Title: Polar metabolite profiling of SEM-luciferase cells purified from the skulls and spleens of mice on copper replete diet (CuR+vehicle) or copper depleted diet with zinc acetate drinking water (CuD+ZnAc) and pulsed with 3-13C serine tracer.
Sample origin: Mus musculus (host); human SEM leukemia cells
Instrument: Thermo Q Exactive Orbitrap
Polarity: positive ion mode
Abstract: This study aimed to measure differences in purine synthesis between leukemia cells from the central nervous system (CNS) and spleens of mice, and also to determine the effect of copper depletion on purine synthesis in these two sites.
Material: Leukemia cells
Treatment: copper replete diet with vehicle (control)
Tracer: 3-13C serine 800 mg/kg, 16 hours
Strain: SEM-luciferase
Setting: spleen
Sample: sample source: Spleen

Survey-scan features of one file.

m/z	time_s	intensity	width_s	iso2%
670.956	638	1.2e6	14	15
152.056	638	1.1e6	15	-
391.025	638	9.0e5	18	-
911.978	638	7.9e5	13	-
933.948	638	7.5e5	12	27
270.140	638	5.4e5	20	-
746.066	638	4.9e5	15	-
458.281	638	3.1e5	156	-
649.897	638	3.1e5	17	-
871.032	638	3.0e5	12	-
545.925	638	2.6e5	16	-
124.041	638	2.6e5	13	-
567.895	638	2.3e5	16	-
82.013	638	2.2e5	16	-
491.003	638	2.0e5	22	-
956.977	638	1.9e5	13	-
194.084	638	1.8e5	31	-
560.891	638	1.7e5	9	-
411.355	638	1.6e5	173	-
426.068	638	1.4e5	12	-
102.091	638	1.4e5	44	-
812.582	638	1.2e5	10	-
155.081	638	1.1e5	27	-
485.987	638	1.1e5	8	-
126.999	638	1.1e5	7	-
467.976	639	7.0e5	15	-
104.103	639	6.2e5	16	-
182.077	639	3.5e5	15	-
165.067	639	2.6e5	15	-
184.065	639	2.3e5	27	-
178.950	639	1.7e5	17	-
156.080	639	1.7e5	51	-
935.005	639	1.6e5	10	-
380.318	639	1.2e5	29	-
131.053	639	1.2e5	37	-
721.966	639	1.1e5	12	-
473.236	639	1.1e5	49	-
105.113	640	2.2e5	37	-
137.058	640	1.2e5	27	-
420.296	640	8.8e4	13	-
213.097	641	4.5e5	35	-
591.978	641	2.9e5	15	-
449.979	641	1.3e5	9	-
429.015	642	1.1e6	20	-
382.059	642	5.4e5	25	-
176.037	642	5.4e5	15	-
705.982	642	5.3e5	12	24
538.050	642	3.4e5	13	-
533.942	642	3.0e5	14	-
195.976	642	2.6e5	10	-
106.111	642	2.5e5	27	-
274.007	642	1.6e5	14	-
88.039	642	1.6e5	21	-
887.306	642	1.5e5	16	-
601.917	642	1.4e5	14	-
571.011	642	1.4e5	9	-
138.068	642	1.3e5	24	-
316.029	642	1.2e5	6	-
353.308	642	1.2e5	32	-
247.088	643	3.6e5	21	-
159.039	643	3.4e5	13	-
747.069	643	1.7e5	13	-
98.984	643	1.5e5	24	-
155.045	643	1.2e5	22	-
463.046	643	1.2e5	8	-
109.101	643	1.2e5	45	-
685.226	643	9.8e4	8	-
261.029	645	4.0e5	15	-
396.178	645	1.6e5	50	-
419.059	645	1.1e5	9	-
205.116	646	4.8e5	15	-
243.020	646	2.7e5	21	-
104.103	647	6.7e5	22	-
106.113	647	1.8e5	39	-
104.112	647	1.7e5	42	-
621.407	647	1.5e5	8	-
319.148	647	1.4e5	9	-
310.099	647	1.4e5	97	-
224.125	647	1.3e5	7	-
207.003	647	1.2e5	7	-
277.190	647	1.1e5	52	-
160.096	647	1.1e5	9	-
328.991	647	8.9e4	7	-
199.032	648	6.0e5	13	-
260.189	648	2.4e5	21	-
386.074	648	1.7e5	15	-
870.279	648	1.6e5	23	-
112.075	648	1.2e5	55	-
684.222	649	2.6e5	30	-
126.127	649	1.1e5	71	-
278.054	649	1.1e5	12	-
362.103	650	4.4e5	14	-
127.038	650	2.4e5	13	-
225.013	650	1.8e5	12	-
665.431	650	1.2e5	60	-
140.070	650	1.2e5	64	-
127.050	650	1.2e5	68	-
263.068	650	9.3e4	9	-
205.080	650	9.1e4	7	-
360.097	652	5.2e5	15	-
